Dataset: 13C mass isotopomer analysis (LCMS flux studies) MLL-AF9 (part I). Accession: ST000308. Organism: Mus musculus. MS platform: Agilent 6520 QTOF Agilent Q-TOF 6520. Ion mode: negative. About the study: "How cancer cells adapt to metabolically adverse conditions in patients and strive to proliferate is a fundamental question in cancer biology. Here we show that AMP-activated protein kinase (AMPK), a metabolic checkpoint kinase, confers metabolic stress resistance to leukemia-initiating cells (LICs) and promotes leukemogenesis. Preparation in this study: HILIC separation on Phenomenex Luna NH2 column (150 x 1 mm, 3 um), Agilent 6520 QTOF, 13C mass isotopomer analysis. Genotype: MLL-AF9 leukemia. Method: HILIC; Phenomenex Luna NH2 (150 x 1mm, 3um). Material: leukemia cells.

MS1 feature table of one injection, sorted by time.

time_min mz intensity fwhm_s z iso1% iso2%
27.78 134.893 3.9e3 172 - - -
27.78 661.503 1.7e3 20 1 50 -
27.78 544.127 1.7e3 8 - - -
27.79 851.137 1.7e3 19 - - -
27.79 655.491 1.4e3 41 - - -
27.79 461.261 1.3e3 23 - - -
27.81 751.459 2.9e3 49 1 47 -
27.81 501.263 1.7e3 9 - - -
27.81 483.144 1.4e3 7 - - -
27.81 752.474 1.3e3 11 - - -
27.83 343.085 2.2e3 19 - - -
27.83 711.462 1.9e3 41 - - -
27.84 347.085 1.6e3 11 - - -
27.84 696.468 1.4e3 24 - - -
27.86 763.171 2.7e3 14 - - -
27.86 845.491 2.0e3 36 - - -
27.86 587.107 1.4e3 17 - - -
27.86 483.255 1.2e3 8 - - -
27.88 792.168 1.5e3 34 - - -
27.88 753.461 1.4e3 19 - - -
27.88 585.106 1.3e3 15 - - -
27.88 464.140 1.2e3 6 - - -
27.89 959.017 3.7e3 29 2 74 -
27.89 1141.584 1.3e3 25 - - -
27.91 437.265 2.1e3 32 - - -
27.91 945.515 2.1e3 37 - - -
27.91 764.175 1.8e3 16 1 63 -
27.91 727.450 1.5e3 34 1 48 -
27.93 749.525 2.5e3 7 - - -
27.93 582.087 1.9e3 10 - - -
27.93 504.097 1.3e3 59 - - -
27.94 789.082 2.2e3 26 1 67 -
27.94 846.490 2.2e3 49 - - -
27.94 697.445 2.0e3 14 - - -
27.94 674.135 1.3e3 23 - - -
27.96 946.010 1.9e3 33 - - -
27.96 752.462 1.6e3 17 - - -
27.96 524.105 1.5e3 12 - - -
27.96 531.088 1.4e3 23 - - -
27.96 249.159 1.3e3 29 - - -
27.98 698.491 1.6e3 13 - - -
27.99 725.455 3.8e3 27 - - -
27.99 463.280 2.0e3 36 - - -
27.99 775.531 1.3e3 10 - - -
27.99 483.135 1.3e3 78 - - -
28.01 445.226 3.4e3 9 - - -
28.01 673.125 2.0e3 40 - - -
28.01 727.441 1.6e3 10 - - -
28.01 465.278 1.4e3 13 - - -
28.01 946.516 1.4e3 39 - - -
28.03 541.163 4.5e3 20 1 43 -
28.03 594.145 2.0e3 14 - - -
28.03 696.466 1.3e3 25 - - -
28.04 789.537 5.7e3 45 1 29 -
28.04 834.121 4.6e3 23 - - -
28.04 529.079 2.3e3 23 - - -
28.04 661.509 2.1e3 19 - - -
28.04 753.470 1.8e3 14 - - -
28.04 860.459 1.6e3 51 - - -
28.06 719.173 5.4e3 42 1 59 40
28.06 581.092 5.0e3 9 - - -
28.06 289.063 1.9e3 12 - - -
28.06 721.478 1.3e3 44 - - -
28.08 458.231 1.4e3 34 - - -
28.08 808.508 1.4e3 49 - - -
28.09 257.925 2.2e3 6 - - -
28.09 742.529 1.4e3 58 - - -
28.09 852.140 1.3e3 41 - - -
28.11 545.127 3.5e3 19 1 48 28
28.11 525.102 2.5e3 21 - - -
28.11 446.231 1.6e3 38 - - -
28.11 853.136 1.4e3 50 1 64 -
28.11 833.284 1.2e3 9 - - -
28.13 835.118 5.2e3 24 1 54 30
28.13 467.136 1.9e3 5 - - -
28.13 702.505 1.6e3 11 1 65 -
28.13 273.154 1.4e3 87 - - -
28.13 359.118 1.3e3 29 - - -
28.14 790.550 1.4e3 39 - - -
28.16 738.180 4.1e3 33 - - -
28.16 844.492 3.6e3 48 1 46 -
28.16 232.924 1.6e3 28 - - -
28.18 466.137 3.9e3 6 - - -
28.18 793.180 3.0e3 57 1 65 -
28.18 697.468 2.5e3 8 - - -
28.18 248.046 1.2e3 8 - - -
28.19 792.187 1.6e3 8 - - -
28.19 721.184 1.5e3 14 - - -
28.19 260.917 1.4e3 38 - - -
28.19 750.517 1.3e3 8 - - -
28.21 261.057 1.6e3 15 - - -
28.21 211.078 1.4e3 79 - - -
28.23 688.492 1.6e3 49 - - -
28.24 746.536 3.7e3 47 - - -
28.24 655.496 1.2e3 6 - - -
28.26 735.219 2.3e3 21 - - -
28.28 593.158 4.9e3 24 - - -
28.28 791.193 3.3e3 20 - - -
28.28 720.185 1.9e3 7 - - -
28.28 306.077 1.6e3 13 - - -
